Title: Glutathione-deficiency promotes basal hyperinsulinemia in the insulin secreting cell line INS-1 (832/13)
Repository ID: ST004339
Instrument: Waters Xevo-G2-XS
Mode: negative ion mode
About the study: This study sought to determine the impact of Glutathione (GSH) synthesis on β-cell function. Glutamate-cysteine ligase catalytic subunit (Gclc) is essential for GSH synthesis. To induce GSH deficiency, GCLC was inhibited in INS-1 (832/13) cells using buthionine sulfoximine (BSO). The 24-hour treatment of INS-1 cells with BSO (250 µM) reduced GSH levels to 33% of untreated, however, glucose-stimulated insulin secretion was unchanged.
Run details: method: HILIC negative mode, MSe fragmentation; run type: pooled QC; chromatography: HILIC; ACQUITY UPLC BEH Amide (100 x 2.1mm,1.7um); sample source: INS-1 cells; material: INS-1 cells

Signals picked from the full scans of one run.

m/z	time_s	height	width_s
339.167	339	4.5e3	9
292.890	339	3.9e3	7
173.956	339	3.5e3	8
410.202	339	3.1e3	8
437.207	339	2.9e3	7
174.955	339	2.7e3	11
297.072	339	2.6e3	7
508.237	339	2.5e3	8
126.055	339	2.4e3	13
172.956	340	3.4e4	8
301.075	340	1.4e4	4
357.137	340	7.4e3	4
496.163	340	4.6e3	12
442.141	340	4.6e3	7
292.140	340	3.7e3	8
164.074	340	3.5e3	13
188.091	340	3.1e3	7
208.984	340	2.7e3	11
419.183	341	2.7e4	3
398.122	341	9.1e3	19
418.187	341	6.2e3	4
425.123	341	5.0e3	31
567.199	341	3.9e3	11
346.161	341	3.5e3	6
164.071	341	3.4e3	23
540.189	341	3.3e3	12
325.183	341	2.8e3	39
131.044	341	2.7e3	4
267.063	341	2.4e3	10
242.079	342	5.6e4	4
196.992	342	9.7e3	5
469.159	342	6.5e3	19
425.118	342	5.5e3	11
388.109	342	3.9e3	7
343.082	343	5.2e4	4
447.209	343	1.5e4	5
551.124	343	4.4e3	4
517.215	343	2.9e3	4
160.061	343	2.8e3	9
371.036	344	4.3e4	5
475.065	344	4.3e4	3
546.139	344	2.2e4	5
427.098	344	1.9e4	7
433.054	344	1.3e4	5
392.165	344	5.9e3	5
504.102	344	5.8e3	5
383.073	344	4.9e3	8
137.985	344	3.7e3	5
354.046	345	1.7e4	5
79.956	345	1.7e4	5
136.006	345	1.5e4	5
460.166	345	1.5e4	4
187.999	345	1.2e4	6
401.129	345	1.1e4	5
466.121	345	9.2e3	4
344.018	345	7.1e3	6
80.964	345	7.0e3	4
306.078	345	6.6e3	9
587.171	345	4.8e3	6
601.192	345	4.4e3	6
283.266	345	3.4e3	9
346.016	345	2.9e3	4
509.102	345	2.7e3	4
535.180	346	4.3e4	4
404.103	346	3.9e4	5
377.084	346	3.1e4	5
253.087	346	2.2e4	8
579.207	346	2.1e4	4
379.083	346	9.4e3	5
228.054	346	3.1e3	5
290.088	347	5.8e4	10
209.059	347	1.4e4	4
102.055	347	1.2e4	4
551.276	347	6.5e3	4
521.102	347	6.4e3	13
121.027	347	6.0e3	5
464.090	347	4.8e3	4
184.059	347	4.0e3	5
529.200	347	3.7e3	4
1141.878	347	3.3e3	4
1143.215	347	3.2e3	4
119.015	347	3.1e3	8
335.088	347	2.8e3	6
214.071	348	2.3e4	54
355.118	348	1.2e4	4
272.079	348	3.3e3	10
182.055	348	2.4e3	14
487.176	350	1.9e4	4
332.089	350	1.2e4	6
454.108	350	1.1e4	3
363.104	350	5.9e3	13
458.139	350	3.7e3	5
259.129	350	3.5e3	9
362.120	350	2.9e3	6
477.116	350	2.9e3	7
405.141	351	4.9e4	9
314.288	351	4.5e4	5
167.042	351	2.2e4	8
118.041	351	1.5e4	5
395.115	351	1.5e4	6
221.092	351	1.2e4	3
460.189	351	6.5e3	10
459.167	351	5.9e3	5
251.097	351	5.8e3	18
563.167	351	5.2e3	5
438.272	351	4.9e3	6
656.356	351	4.9e3	6
381.101	351	4.6e3	8
335.094	351	4.3e3	5
731.217	351	4.1e3	5
365.138	351	3.5e3	8
360.127	351	3.0e3	8
307.115	351	2.9e3	6
202.108	351	2.8e3	12
494.172	351	2.5e3	7
649.214	352	1.9e4	4
817.264	352	1.6e4	4
329.087	352	1.6e4	6
101.071	352	1.2e4	4
985.319	352	9.3e3	4
287.125	352	8.2e3	7
296.085	352	8.1e3	8
125.034	352	6.4e3	5
1153.370	352	6.1e3	4
84.044	352	5.8e3	5
321.130	352	5.4e3	6
295.100	352	4.1e3	7
297.140	352	4.1e3	6
311.168	352	3.0e3	25
552.232	352	3.0e3	6
99.055	352	2.8e3	5
579.235	352	2.8e3	12
1067.324	352	2.6e3	5
227.066	353	5.8e4	8
1199.067	353	1.3e4	4
508.196	353	7.4e3	10
203.020	353	5.8e3	8
461.186	353	3.5e3	8
337.107	353	3.4e3	6
326.127	353	2.4e3	36
104.034	354	7.4e4	5
186.038	354	8.8e3	7
446.177	354	7.2e3	8
74.023	354	6.7e3	7
423.254	354	5.9e3	4
907.458	354	5.4e3	5
872.446	354	4.9e3	3
440.135	354	4.0e3	3
455.178	354	3.1e3	8
354.092	354	2.9e3	7
185.057	355	5.4e3	7
430.165	355	3.4e3	10
330.082	355	2.8e3	6
158.045	355	2.5e3	9
303.110	356	2.5e4	4
131.045	356	1.4e4	5
450.115	356	1.1e4	8
113.034	356	6.6e3	5
302.106	356	5.1e3	4
268.128	356	4.6e3	11
114.019	356	2.6e3	5
366.163	357	3.3e3	9
467.170	357	2.8e3	18
327.127	357	2.7e3	15
339.165	357	2.7e3	30
205.070	357	2.7e3	4
159.078	357	2.5e3	6
449.158	358	2.1e4	5
348.113	358	7.6e3	6
160.082	358	6.3e3	5
407.141	358	6.1e3	10
476.151	358	5.1e3	7
431.150	358	4.1e3	4
137.033	358	3.8e3	15
390.120	358	3.7e3	4
414.140	358	3.6e3	5
93.044	358	3.0e3	9
589.205	358	2.9e3	5
445.601	359	3.2e4	3
101.023	359	2.4e4	4
379.122	359	2.2e4	3
228.063	359	1.8e4	5
365.081	359	1.5e4	4
232.082	359	1.2e4	6
540.187	359	5.0e3	4
202.072	359	4.5e3	5
170.046	359	2.9e3	7
496.163	359	2.5e3	8
489.192	359	2.4e3	6
118.049	360	6.0e4	7
334.113	360	5.5e4	6
282.065	360	2.9e4	7
166.060	360	1.8e4	5
469.150	360	1.5e4	6
248.063	360	1.5e4	6
107.048	360	1.4e4	4
331.113	360	1.2e4	8
367.123	360	1.2e4	7
188.044	360	1.0e4	5
547.786	360	9.6e3	5
262.091	360	8.1e3	14
220.079	360	4.2e3	9
1096.579	360	4.0e3	5
320.096	360	4.0e3	5
307.107	360	3.8e3	5
250.092	360	3.1e3	6
459.115	360	2.6e3	6
377.059	361	2.4e4	7
286.103	361	2.3e4	8
383.116	361	2.1e4	6
539.169	361	1.1e4	4
293.085	361	7.7e3	7
203.067	361	5.3e3	13
447.173	361	4.8e3	8
505.167	361	4.4e3	5
295.102	361	4.2e3	7
224.067	361	3.1e3	11
210.057	361	3.0e3	79
130.088	362	5.3e4	4
402.162	363	7.4e4	5
197.021	363	6.5e4	5
299.098	363	5.8e4	5
226.048	363	4.8e4	5
537.206	363	3.3e4	4
168.042	363	1.8e4	5
398.119	363	1.2e4	14
253.009	363	8.4e3	7
319.091	363	6.1e3	5
249.103	363	5.7e3	4
156.011	363	5.4e3	38
384.111	363	5.0e3	7
354.073	363	3.4e3	5
407.125	364	6.5e4	5
328.111	364	5.4e4	5
236.076	364	4.9e4	6
152.994	364	4.2e4	5
463.154	364	2.5e4	7
373.121	364	2.1e4	8
301.100	364	1.2e4	5
218.067	364	1.1e4	6
227.112	364	8.9e3	4
421.142	364	6.6e3	8
187.106	364	6.0e3	4
348.091	364	3.5e3	6
181.025	364	3.2e3	16
534.237	364	3.0e3	5
338.110	364	3.0e3	5
448.156	365	6.9e4	11
322.112	365	2.0e4	4
583.195	365	1.9e4	5
457.153	365	1.4e4	8
337.115	365	9.3e3	7
493.164	365	8.9e3	10
434.139	365	5.8e3	6
681.343	365	4.2e3	4
98.060	365	4.0e3	6
364.115	365	4.0e3	9
351.139	365	3.7e3	4
189.012	365	3.2e3	16
396.115	366	2.7e4	5
399.144	366	2.3e4	3
305.098	366	1.6e4	10
1180.974	366	1.0e4	5
446.194	366	8.5e3	7
440.169	366	3.8e3	8
360.266	366	3.2e3	10
487.175	366	3.1e3	3
363.109	366	3.0e3	9
419.182	367	7.3e4	4
489.192	367	3.8e4	4
406.118	367	3.0e4	3
365.080	367	1.6e4	7
581.223	367	1.5e4	4
498.193	367	1.2e4	4
608.789	367	9.2e3	6
504.193	367	7.1e3	6
475.178	367	5.3e3	6
540.189	367	4.9e3	11
1141.220	367	4.9e3	5
1141.553	367	4.8e3	5
212.339	367	3.1e3	110
372.105	367	2.9e3	8
476.185	367	2.9e3	6
485.119	367	2.8e3	7
335.075	367	2.6e3	7
409.164	367	2.6e3	6
526.155	368	1.9e4	7
196.992	368	1.1e4	5
359.123	368	7.3e3	7
232.925	368	6.4e3	6
173.093	368	5.4e3	6
287.125	368	3.9e3	9
1143.529	368	3.8e3	4
342.136	368	3.3e3	5
173.956	368	3.1e3	7
268.132	368	3.0e3	8
150.042	368	2.9e3	7
524.142	368	2.5e3	8
270.066	369	6.9e4	6
182.022	369	3.5e4	7
172.956	369	3.0e4	7
154.946	369	1.7e4	7
374.085	369	1.2e4	8
238.094	369	1.0e4	25
131.082	369	9.5e3	4
230.037	369	8.9e3	6
307.113	369	8.5e3	8
333.060	369	7.0e3	5
254.143	369	5.1e3	3
319.112	369	4.8e3	3
371.105	369	4.2e3	6
108.011	369	3.8e3	4
174.088	369	3.8e3	4
369.099	369	2.6e3	12
477.180	369	2.4e3	9
239.078	370	6.3e4	4
161.045	370	2.7e4	3
473.270	370	6.3e3	4
474.283	370	3.2e3	5
658.196	371	5.9e4	3
382.099	371	1.7e4	5
427.109	371	1.5e4	4
558.180	371	1.2e4	5
786.974	371	4.6e3	6
78.957	372	5.1e4	5
152.994	372	3.7e4	5
140.011	372	3.1e4	5
418.101	372	2.9e4	4
296.051	372	2.7e4	5
517.140	372	2.5e4	5
719.254	372	9.3e3	5
555.180	372	7.3e3	6
219.063	372	7.1e3	5
657.209	372	4.7e3	4
730.337	372	4.7e3	6
417.124	372	3.6e3	6
474.129	373	2.0e4	7
556.170	373	1.2e4	5
621.220	373	1.2e4	5
431.585	373	1.1e4	4
648.223	373	9.0e3	4
227.115	373	7.9e3	9
337.123	373	6.5e3	6
692.258	373	6.0e3	4
515.161	373	4.5e3	6
963.469	373	3.4e3	6
941.457	373	2.5e3	6
299.025	374	5.2e4	6
909.380	374	3.3e4	4
507.102	374	2.8e4	4
270.063	374	2.2e4	6
454.184	374	1.8e4	4
931.363	374	1.0e4	4
512.215	374	6.9e3	3
522.183	374	3.3e3	10
274.177	375	5.3e4	4
376.102	375	3.8e4	7
322.067	375	7.7e3	5
232.925	375	6.6e3	7
150.022	375	5.4e3	4
320.091	375	4.8e3	4
134.044	375	4.2e3	9
193.035	375	3.0e3	7
178.841	375	2.9e3	18
176.843	375	2.4e3	16
117.017	376	5.0e4	4
121.031	376	1.5e4	4
436.227	376	8.6e3	4
496.156	376	8.0e3	8
425.124	376	6.9e3	6
333.059	376	4.2e3	4
431.147	376	3.0e3	28
135.970	376	2.7e3	23
174.954	376	2.6e3	9
236.076	377	2.4e4	4
116.034	377	2.2e4	4
192.086	377	4.5e3	5
283.263	377	3.6e3	69
714.363	377	3.1e3	4
589.234	378	3.9e4	5
508.218	378	1.6e4	4
441.163	378	1.3e4	4
628.331	378	1.0e4	4
482.190	378	7.0e3	7
536.176	378	5.9e3	5
468.175	378	5.0e3	6
394.141	378	4.9e3	5
518.209	378	3.9e3	5
402.040	378	3.8e3	6
292.140	378	3.2e3	18
467.172	378	3.1e3	9
565.191	378	3.0e3	6
336.036	378	2.8e3	6
388.121	379	7.1e4	4
498.213	379	5.5e4	3
411.161	379	5.2e4	4
398.151	379	4.8e4	4
391.122	379	3.7e4	4
390.120	379	2.2e4	5
127.050	379	1.9e4	10
